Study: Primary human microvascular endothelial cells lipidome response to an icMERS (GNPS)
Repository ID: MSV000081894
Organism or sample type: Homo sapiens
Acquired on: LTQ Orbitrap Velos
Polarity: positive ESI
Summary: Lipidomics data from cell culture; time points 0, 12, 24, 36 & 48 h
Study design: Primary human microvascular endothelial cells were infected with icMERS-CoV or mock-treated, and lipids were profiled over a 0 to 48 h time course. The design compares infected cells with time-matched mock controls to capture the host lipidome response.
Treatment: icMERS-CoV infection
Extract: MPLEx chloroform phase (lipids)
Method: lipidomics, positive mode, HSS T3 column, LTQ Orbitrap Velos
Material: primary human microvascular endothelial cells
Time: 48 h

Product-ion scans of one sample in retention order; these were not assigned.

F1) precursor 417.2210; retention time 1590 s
305.1634|4.3
319.1259|4.8
359.3738|2.1
361.1651|100.0
361.7943|3.3
363.1711|8.5
375.2331|6.5
399.3455|12.6

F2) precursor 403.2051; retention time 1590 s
109.1006|2.2
123.1162|2.3
149.0592|3.4
189.1265|2.5
217.1212|3.0
291.0768|23.4
296.3302|2.1
300.3250|3.5
316.2619|2.2
347.1390|78.1
385.3078|2.7
403.2016|100.0

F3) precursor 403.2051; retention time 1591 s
123.0215|2.7
149.0972|3.7
151.1732|2.5
189.1715|2.8
217.1284|17.4
235.2596|3.5
277.3076|2.8
281.2950|3.2
291.1136|6.6
300.3545|3.1
329.2788|4.8
345.3416|3.1
347.1489|100.0
348.2078|4.9
357.2474|5.5
367.4125|4.3
385.2343|87.8
386.3263|4.3

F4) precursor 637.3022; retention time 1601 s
309.2716|2.6
310.2714|2.6
353.1810|2.4
502.8230|5.9
525.2136|3.1
581.2521|100.0
628.9861|58.2

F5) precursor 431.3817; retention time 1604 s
123.0738|6.0
163.1443|14.0
173.1647|26.6
191.2371|10.0
198.1753|6.9
209.1403|15.0
226.2560|7.7
227.1678|9.6
228.2075|27.8
244.1092|100.0
245.1596|6.0
311.3705|10.3
312.3315|18.9
375.2457|17.5
386.3144|7.7
413.3801|46.3
414.3787|8.2
431.3809|35.8

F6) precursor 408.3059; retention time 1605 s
220.1952|15.9
221.1694|65.4
222.2307|11.5
248.2827|6.0
249.1603|23.2
250.1772|52.6
266.1521|40.5
294.2757|6.4
334.3448|6.2
348.4128|6.6
350.3927|8.4
362.3447|39.1
363.3560|8.7
372.4464|6.2
389.4146|9.1
390.3530|100.0
391.3603|17.7
406.3215|24.8

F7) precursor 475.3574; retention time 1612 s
332.1876|2.0
417.3497|2.7
418.2877|7.9
419.2366|30.0
457.3270|15.5
458.3162|100.0

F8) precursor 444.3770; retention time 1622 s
223.2051|18.6
224.1751|17.7
234.1219|6.4
257.2991|6.4
267.2651|11.8
272.1667|6.3
300.3741|23.3
318.2735|10.1
328.3705|6.7
342.2125|9.1
345.1969|21.9
370.3649|8.2
387.7986|9.6
388.4026|38.1
409.4207|12.4
416.4212|13.2
426.3278|100.0
427.3604|72.7

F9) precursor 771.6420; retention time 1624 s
195.0634|9.3
460.5366|6.5
488.4019|9.8
577.6288|6.7
587.5099|6.5
599.6236|6.8
629.2933|7.6
659.5219|9.9
660.5027|10.1
673.6842|7.6
692.5354|9.8
711.8209|7.6
729.6721|11.1
735.4478|6.5
736.5735|100.0
753.6439|43.5
754.6352|23.7
762.6547|15.2

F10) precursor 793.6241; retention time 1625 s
250.1990|15.8
266.2364|18.2
408.3598|100.0
508.4032|17.1
606.6754|14.8
607.7173|14.7
608.6926|71.9
719.5751|22.1
720.7742|14.7
733.8297|35.9
735.6937|17.1
749.6584|14.5
758.6151|18.5
759.6266|15.3
775.6739|90.1
776.6249|49.8
777.5441|29.4
784.8326|22.0

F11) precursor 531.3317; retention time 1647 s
95.0850|2.7
109.1003|3.3
123.1161|2.7
140.1064|22.9
250.1764|7.9
265.1761|13.2
309.1604|4.7
377.3010|16.0
404.2746|8.1
418.2895|4.7
419.1936|6.3
419.2986|100.0
441.2512|3.6
446.3571|9.3
473.3963|8.9
475.2588|40.9

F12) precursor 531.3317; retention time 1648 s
250.1670|4.8
377.3021|5.6
401.3428|2.7
404.0641|3.3
418.4193|3.4
419.2739|100.0
419.8796|3.1
443.2833|2.6
446.3539|14.3
457.3177|4.0
471.4010|4.3
473.3878|11.6
475.2217|57.5
485.3680|2.8
495.4176|4.2
512.7335|5.1
513.4597|35.1
514.3846|9.1

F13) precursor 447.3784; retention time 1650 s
85.1001|12.2
99.1243|7.8
123.0996|6.5
141.1334|32.6
149.0135|6.2
205.0276|4.5
289.2254|37.1
307.1591|16.6
321.2940|6.6
387.3835|6.1
389.2852|17.1
391.1904|46.2
401.2195|5.2
405.4630|7.1
411.3592|9.7
429.3722|100.0
430.3459|16.5
431.2019|6.2

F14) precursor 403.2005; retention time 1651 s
149.1255|2.8
217.1227|9.3
263.1929|2.5
281.2381|2.1
291.1047|6.1
329.1708|4.0
346.2514|5.0
347.1589|100.0
348.1431|2.5
357.4017|4.3
367.3915|2.9
384.4391|9.6
385.3397|46.8
386.2420|3.4

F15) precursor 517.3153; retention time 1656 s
96.8656|28.7
109.1010|72.4
123.1174|50.0
135.0811|37.3
137.0956|43.4
151.1455|50.6
153.1299|34.3
208.0824|32.3
281.9836|37.5
344.2262|39.0
370.2497|31.6
370.2827|30.8
389.7386|32.0
423.9310|31.9
443.2610|52.5
461.2742|100.0
499.4153|46.8

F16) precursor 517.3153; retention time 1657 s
377.2777|8.1
391.3131|7.1
404.3696|8.9
405.2869|6.1
429.3985|7.4
441.2971|5.4
443.2357|14.6
457.3086|15.1
459.4410|13.7
460.3393|13.2
461.2858|44.4
473.4398|5.6
476.4541|6.0
481.4611|17.7
485.4273|5.5
498.5411|12.7
499.4770|100.0
500.3520|16.0

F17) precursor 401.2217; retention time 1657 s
149.0587|0.7
311.2930|15.5
312.2966|4.1
345.1599|14.8
370.3667|0.5
383.3288|1.0
401.2220|100.0

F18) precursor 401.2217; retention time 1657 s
149.1783|2.5
191.1862|2.3
233.2475|3.4
279.2944|2.8
289.2651|3.5
311.3486|69.9
345.1764|100.0
346.1164|5.7
355.4068|3.6
365.4111|3.1
382.4383|5.6
383.3580|30.9
384.3098|5.8

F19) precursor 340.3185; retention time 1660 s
95.1325|1.9
205.1571|1.2
208.2288|1.4
228.2066|2.8
254.2938|1.9
266.3168|2.6
268.3217|1.5
280.3094|2.0
281.2624|2.2
282.3491|1.7
283.2213|6.1
284.2128|3.8
298.2929|24.3
322.2972|60.0
325.4012|1.5
340.3146|100.0

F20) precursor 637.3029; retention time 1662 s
147.1164|0.7
165.0305|2.8
241.0617|1.4
271.2048|0.8
297.1242|2.2
337.0227|1.1
353.1866|20.2
369.1807|0.5
393.0850|3.8
449.1469|5.4
469.1125|0.6
525.1603|1.8
525.2233|4.4
581.2184|9.6
581.2909|15.2
637.3016|100.0

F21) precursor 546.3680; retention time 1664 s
269.1955|8.2
391.3737|31.2
459.2726|23.6
473.3684|8.1
486.4749|5.7
487.3966|15.8
488.5189|12.8
489.5370|10.2
490.2592|12.4
493.4420|6.6
500.4587|6.9
501.4330|6.1
510.6003|15.4
511.4121|18.7
527.5376|26.8
528.5253|71.7
529.3938|100.0
537.0911|6.7

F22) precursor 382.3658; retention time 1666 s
323.3781|3.9
326.2922|5.9
336.3830|2.3
354.3872|100.0
355.2498|3.1
364.3466|21.9
365.2780|3.5

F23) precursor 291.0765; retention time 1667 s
95.0925|12.5
109.1183|29.1
123.1346|29.3
149.1867|6.8
151.1600|27.0
163.1833|11.2
165.1466|31.6
179.1646|15.9
203.2166|6.5
207.2610|18.4
221.2226|12.8
233.2971|10.7
235.2461|17.8
247.2668|7.0
249.1722|9.3
263.1543|13.0
273.2240|100.0
274.2192|21.1

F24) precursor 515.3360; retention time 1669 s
109.1006|3.8
123.1158|2.5
347.1382|3.9
347.2903|3.4
385.1916|4.7
403.2019|24.7
403.3030|2.6
441.2535|38.8
459.2642|100.0
472.2841|2.0
497.3169|5.0

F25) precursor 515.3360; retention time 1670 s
389.3503|4.2
403.2844|9.1
441.2655|19.9
455.3925|2.5
457.3235|2.8
459.2112|100.0
471.4344|4.4
479.5289|3.1
496.4924|5.0
497.4161|33.8
498.4632|5.2

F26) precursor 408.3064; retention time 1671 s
123.0927|11.4
183.0646|15.4
221.2201|28.3
222.2430|9.3
249.3068|14.5
250.2027|25.7
266.1243|25.2
277.2594|10.9
278.2796|10.5
295.1251|51.0
296.0924|65.3
348.3652|9.0
352.3601|11.0
361.4104|25.4
362.3285|26.6
363.3549|15.1
390.4194|100.0
391.3593|15.3

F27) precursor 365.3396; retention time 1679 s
95.1099|4.9
109.0917|15.3
111.1364|4.8
123.0849|17.6
151.1268|8.2
165.1287|7.4
205.1768|5.8
207.2068|3.6
253.1952|6.0
263.2702|4.2
297.1960|10.0
305.3819|3.9
307.3099|34.9
309.2104|4.4
323.3827|5.3
329.4014|14.4
347.3545|100.0
365.3362|54.0

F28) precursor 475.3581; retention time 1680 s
325.3288|2.7
417.4452|2.7
418.3574|7.9
419.2580|34.4
456.8225|2.2
458.3790|100.0

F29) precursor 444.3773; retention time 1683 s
223.1183|14.0
224.1961|23.8
311.2806|44.3
317.0734|8.6
318.2850|17.5
342.3177|6.6
356.2936|16.9
371.2135|12.9
381.4337|8.1
386.3315|11.3
387.1063|10.9
388.2744|26.4
389.2482|7.5
398.4034|9.2
409.3437|8.2
416.3557|13.1
426.3323|100.0
427.3403|70.4

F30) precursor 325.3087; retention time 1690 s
95.0849|15.5
97.1005|13.5
109.1006|26.1
111.1163|18.2
121.1006|7.5
123.1164|16.8
125.0956|10.1
125.1320|6.1
135.0798|12.7
135.1163|6.7
137.1319|10.5
149.1320|14.4
151.1475|10.2
163.1475|7.2
191.1790|6.3
289.2884|9.4
307.2984|15.5
325.3061|100.0

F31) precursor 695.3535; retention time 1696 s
96.0022|2.5
102.1271|100.0
106.8495|2.3
107.0771|2.5
115.9384|2.6
162.0929|3.9
184.0728|8.9
265.9894|2.5
311.2929|22.1
312.2968|23.1
429.3581|2.9
440.3126|2.8
473.4695|2.9
502.0739|2.9
656.2446|3.8

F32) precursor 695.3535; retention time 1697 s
311.2644|22.2
312.3028|16.6
428.3307|12.0
429.3446|9.8
547.5461|10.4
563.4807|11.3
594.3677|28.8
597.5847|10.2
621.4470|18.3
635.5721|23.4
637.3502|28.4
638.7821|9.3
639.4021|31.8
649.4720|12.2
660.5209|10.9
676.9616|36.4
677.6471|80.3
678.5184|100.0

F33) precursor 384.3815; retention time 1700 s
284.2880|7.6
324.3454|5.0
328.2812|3.1
338.3880|2.9
340.2943|2.1
348.4243|2.2
356.4132|8.3
366.4058|100.0
367.3294|16.1

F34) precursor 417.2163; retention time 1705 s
151.1382|3.2
295.3166|2.4
305.0921|5.5
319.1226|8.5
359.3669|2.3
361.1774|100.0
361.9236|5.0
363.1687|11.2
371.4052|2.2
375.1173|9.2
399.2504|25.7
400.2715|4.7

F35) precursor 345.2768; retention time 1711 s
149.1063|2.1
173.1726|5.0
177.1170|2.7
191.1240|2.3
201.0823|100.0
219.1077|11.0
233.1765|2.4
251.1249|2.2
289.0912|8.0
327.3339|9.4

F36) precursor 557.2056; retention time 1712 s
183.1912|10.3
340.0080|7.3
499.4650|3.0
501.3010|3.9
538.6801|8.4
540.0337|100.0

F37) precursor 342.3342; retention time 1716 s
111.1341|3.0
250.3026|3.5
268.2593|10.6
282.3294|6.9
285.2749|2.2
286.2932|17.9
295.2759|2.1
298.3360|10.1
300.2806|12.3
314.2986|2.1
324.3447|100.0
325.3468|6.0
342.3313|80.7

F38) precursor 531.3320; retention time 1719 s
237.1353|3.1
250.1587|15.6
363.3163|2.9
409.3339|4.9
419.3546|41.7
441.4949|3.1
443.4480|2.7
446.4253|21.8
457.4312|5.7
471.4163|3.8
473.4906|10.3
475.2448|100.0
485.4383|3.2
495.5787|7.4
503.4202|3.5
512.8307|8.7
513.4874|52.0
514.3654|10.1

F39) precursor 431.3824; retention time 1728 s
149.1728|6.0
163.1556|12.5
173.1382|20.0
175.1377|6.8
181.1967|10.4
191.1733|5.6
193.1949|8.3
198.2125|11.2
209.2120|11.1
211.0764|5.1
226.2803|11.1
227.1844|15.1
228.1895|55.5
244.1202|100.0
343.0760|4.6
375.2507|18.0
413.3210|26.6
414.3778|5.5

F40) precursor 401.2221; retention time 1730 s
149.0511|3.1
191.1951|3.2
205.1875|2.1
219.1814|2.4
233.1715|4.1
275.2826|3.2
279.2259|2.7
289.1785|3.4
311.3173|18.7
341.2683|2.3
345.1749|100.0
346.2620|10.5
355.3942|4.4
359.4153|2.1
365.3359|3.9
382.3041|4.0
383.3187|31.9
384.3224|6.8

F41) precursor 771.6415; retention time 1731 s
195.0652|12.9
283.3137|12.9
284.3456|11.9
325.2147|14.2
459.3704|15.6
473.3050|75.5
474.3367|95.5
577.4667|12.6
599.6002|27.4
630.6425|18.7
641.5975|14.1
659.7757|21.7
660.6609|15.6
712.5928|15.3
713.6000|17.7
736.4647|21.1
753.7277|100.0
754.6720|38.8

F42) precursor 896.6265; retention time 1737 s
95.0850|2.1
111.0435|2.0
171.1374|12.4
199.1686|94.0
227.1997|100.0
255.2311|16.0

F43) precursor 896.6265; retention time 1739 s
199.1070|57.8
227.1570|100.0
255.2173|20.8
287.1555|2.1
331.3009|2.3
359.2263|2.7
459.3711|3.8
487.3272|4.3
503.3569|2.0
531.4402|2.7
711.6535|2.3
878.7974|7.5
879.6707|34.6

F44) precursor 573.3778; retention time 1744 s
286.2494|7.1
425.3690|5.9
426.4105|5.9
461.4442|28.1
485.4949|9.4
494.7293|5.3
502.9408|5.3
513.3260|10.6
515.4232|20.4
517.5405|12.3
527.4893|7.0
537.4482|9.7
538.7344|5.4
545.6966|5.2
555.3650|100.0
556.5092|25.6
564.3377|97.9
565.2871|23.0

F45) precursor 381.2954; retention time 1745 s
95.0955|7.3
109.1188|9.0
123.0868|20.1
125.1486|7.0
137.0962|13.2
151.1173|15.1
163.1337|6.1
165.1660|8.2
179.1530|5.9
193.1589|8.7
195.2378|5.3
219.2609|5.7
265.2395|5.4
307.2090|7.7
325.3528|15.8
335.3429|17.5
345.3544|20.4
363.3391|100.0

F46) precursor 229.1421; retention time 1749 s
121.0897|4.4
138.0926|11.3
149.0074|9.9
150.0977|5.7
152.1243|3.9
161.1372|4.4
169.1938|19.4
173.2090|23.2
176.2096|42.9
181.2040|21.0
183.2057|5.2
185.2126|10.8
187.2169|5.0
193.1204|7.4
194.2174|75.2
198.0352|5.6
211.1559|100.0
212.2579|45.3

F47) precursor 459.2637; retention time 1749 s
291.0768|7.3
347.1391|47.9
402.2253|10.8
403.1991|100.0
459.2598|13.0

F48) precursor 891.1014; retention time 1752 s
95.0490|2.3
95.0848|3.0
109.1007|2.7
133.0854|27.9
137.0593|3.5
155.0691|3.0
171.1378|3.2
175.0959|2.8
177.1108|7.5
184.0724|3.7
199.1686|6.2
227.1996|95.5
228.2031|10.9
255.2310|100.0
256.2339|9.7
283.2619|8.0
287.1480|2.2
331.1729|3.0

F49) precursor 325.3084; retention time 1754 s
95.0850|18.2
97.1005|20.4
109.1006|24.5
111.1162|21.2
121.1006|8.7
123.1163|23.2
125.0954|8.8
125.1317|9.1
135.1163|9.3
137.1321|11.1
139.1110|8.5
149.1318|10.3
151.1474|7.2
163.1475|10.5
165.1624|7.1
289.2874|13.7
307.2979|24.8
325.3048|100.0

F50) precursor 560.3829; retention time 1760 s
227.1998|8.1
309.2772|12.3
347.1396|4.4
403.2016|78.5
421.3989|11.7
441.2531|2.5
448.4106|8.9
459.2642|100.0
515.3259|43.2

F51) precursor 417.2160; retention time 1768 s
305.1523|4.0
319.0854|6.8
361.1809|100.0
363.1866|12.4
375.1907|9.6
399.3790|14.7
400.4141|2.2

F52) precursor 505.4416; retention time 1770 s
239.1777|2.2
281.1704|28.8
351.3696|4.5
393.2824|100.0
487.4372|15.8
488.3522|8.9
496.9629|8.4
505.4420|26.6

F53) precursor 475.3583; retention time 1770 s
95.0849|3.2
109.1005|5.2
123.1164|3.2
149.0590|2.6
151.1477|3.6
195.1371|27.6
196.1408|17.8
306.0965|4.5
307.0963|4.0
309.1611|4.0
325.3087|26.2
326.3117|16.5
361.1556|5.2
362.1583|25.5
363.1611|37.7
417.3668|5.8
418.2203|26.5
419.2235|100.0

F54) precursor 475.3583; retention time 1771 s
325.3430|4.4
326.3094|2.6
417.4432|2.6
418.2711|12.6
419.2377|44.8
457.4803|16.6
458.3535|100.0

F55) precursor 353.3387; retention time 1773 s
95.0848|28.3
97.1005|29.1
107.0847|7.2
109.1005|47.7
111.1161|24.5
121.1004|9.9
123.1162|35.4
125.1317|8.2
135.1164|12.2
137.1318|20.3
149.1319|19.7
151.1475|19.8
163.1473|6.4
165.1630|13.2
191.1788|12.9
297.1832|6.9
335.3268|10.4
353.3367|100.0

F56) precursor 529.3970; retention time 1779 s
211.0508|10.1
267.1136|20.3
361.1552|8.9
417.2172|100.0
473.2795|97.2

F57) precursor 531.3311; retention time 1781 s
95.0856|4.3
99.8967|3.4
109.1000|7.4
123.1159|4.8
135.8343|3.3
164.0356|3.9
207.8636|3.8
307.1069|4.7
309.1616|4.8
363.1423|27.5
418.2193|11.3
419.1948|100.0
438.0466|3.4
446.3559|6.8
474.2762|5.9
475.2522|46.7
504.8785|3.7
508.3195|3.5

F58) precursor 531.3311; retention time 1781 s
419.2876|10.2
446.4320|3.4
473.6671|5.7
475.2492|100.0
495.6875|2.5
512.6069|2.5
513.5046|22.3
514.4504|3.3

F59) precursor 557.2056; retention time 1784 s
183.1538|9.5
339.9770|6.3
499.2798|2.5
501.3311|8.9
538.2839|6.4
539.9669|100.0
540.6502|3.5
549.0718|5.5

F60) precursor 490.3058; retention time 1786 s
309.2944|6.3
378.2375|5.2
433.3744|9.6
434.2767|52.9
455.4324|2.0
472.3557|16.4
473.3718|100.0

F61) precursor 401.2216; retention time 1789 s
175.1224|4.5
191.1782|3.5
203.2112|3.3
215.1248|3.4
229.1425|4.0
233.2172|3.5
257.2525|5.0
271.1690|5.6
275.2599|4.7
289.2308|3.7
311.3552|5.5
345.1671|71.1
346.0616|4.2
355.4031|5.9
365.3353|38.9
382.4559|6.3
383.3332|100.0
384.4755|3.3

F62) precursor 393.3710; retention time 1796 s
95.0848|18.7
97.1006|10.0
109.1006|46.2
111.1163|11.3
121.1006|5.4
123.1162|35.2
127.1113|6.5
137.1319|18.5
149.1319|6.4
151.1474|26.3
165.1631|7.7
191.1790|6.4
281.2437|7.9
335.3292|16.6
351.3609|16.2
375.3591|9.0
376.2578|12.0
393.3652|100.0

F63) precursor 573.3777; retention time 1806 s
286.3100|17.4
288.2919|3.2
419.3868|2.2
461.4469|18.8
497.3495|3.2
499.2508|3.4
513.2977|2.7
515.3762|13.8
517.2839|4.6
527.5049|4.9
529.4442|7.2
537.5389|4.8
539.4598|2.2
554.4117|8.7
555.3895|100.0
556.4894|7.8
564.4297|4.1
565.2316|2.8

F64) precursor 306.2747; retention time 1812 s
115.0325|6.4
115.8968|5.6
123.1386|16.3
137.1230|9.6
138.1219|10.5
161.1305|5.7
179.2308|18.3
180.1972|36.4
193.1124|12.9
204.2429|7.8
222.0958|8.2
246.1107|9.0
250.0122|25.7
251.0281|54.9
264.2616|12.8
271.1078|8.0
288.2455|100.0
289.2285|48.4

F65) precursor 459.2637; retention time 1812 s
291.0773|2.2
347.1389|27.5
402.2247|11.8
403.1983|100.0
403.2386|23.5
459.2585|23.1

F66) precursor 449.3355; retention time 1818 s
123.1236|8.0
165.2039|4.2
279.2863|2.9
323.3007|3.4
327.2858|2.8
337.1808|2.5
347.4246|2.3
361.2399|3.0
373.4408|2.5
375.2890|3.1
389.3554|10.6
391.2969|11.2
393.1894|13.0
407.3421|2.3
413.3604|11.5
421.3073|2.8
431.3702|100.0
432.2901|5.8

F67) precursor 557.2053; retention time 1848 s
183.2035|10.5
339.9190|9.9
497.3924|2.9
500.3939|3.1
501.3524|8.6
522.5695|2.6
538.7067|8.4
539.9781|100.0
540.7099|2.5

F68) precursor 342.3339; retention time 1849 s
81.0997|5.9
83.0928|3.0
109.1221|4.8
151.1683|2.5
152.1447|2.2
229.1347|3.5
266.9920|4.0
268.2492|14.6
272.3335|2.4
282.2831|2.8
286.3110|19.0
296.3008|6.6
298.3458|3.5
311.3231|3.0
314.3427|49.7
315.2108|2.7
324.3338|100.0
325.2643|14.8

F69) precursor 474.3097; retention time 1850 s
325.3368|13.7
362.1621|9.1
417.4174|5.4
418.2514|100.0
457.3380|55.7

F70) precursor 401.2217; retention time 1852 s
175.1110|0.6
345.1600|11.2
365.3191|2.6
383.3294|5.9
401.2221|100.0

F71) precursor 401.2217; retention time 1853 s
159.0894|3.8
163.2141|6.4
175.2074|6.5
189.1565|4.1
201.2104|6.6
217.1067|5.4
219.1242|4.7
231.0209|3.3
243.2726|5.6
253.2422|4.8
257.2487|6.4
271.2131|4.7
341.3564|6.3
345.1144|51.9
345.9711|7.9
355.3973|5.1
365.3307|50.0
383.4135|100.0

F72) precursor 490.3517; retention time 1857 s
205.1584|5.5
206.1614|7.5
207.1381|3.4
233.1528|9.6
234.1557|16.6
235.1581|8.4
251.1625|8.8
252.1662|17.4
253.1684|11.8
287.1614|4.9
305.1721|3.1
309.2776|6.6
321.1234|6.8
322.1268|8.3
377.1861|40.5
378.1891|100.0
433.2472|9.2
434.2513|57.5

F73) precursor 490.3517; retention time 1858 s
151.1146|2.3
329.1474|2.8
378.1802|4.0
433.1827|9.4
434.2398|48.8
455.3442|4.7
473.3496|100.0

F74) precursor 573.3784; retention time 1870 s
287.3270|27.6
409.2403|2.0
461.4097|8.3
485.5503|2.2
499.4106|2.9
513.4240|4.0
515.5618|10.3
516.5444|3.6
517.4014|10.0
527.5595|2.7
528.5115|2.3
529.6017|3.7
531.4993|4.1
534.3193|2.4
537.6514|5.0
555.3981|100.0
556.3408|7.6
564.5035|2.1
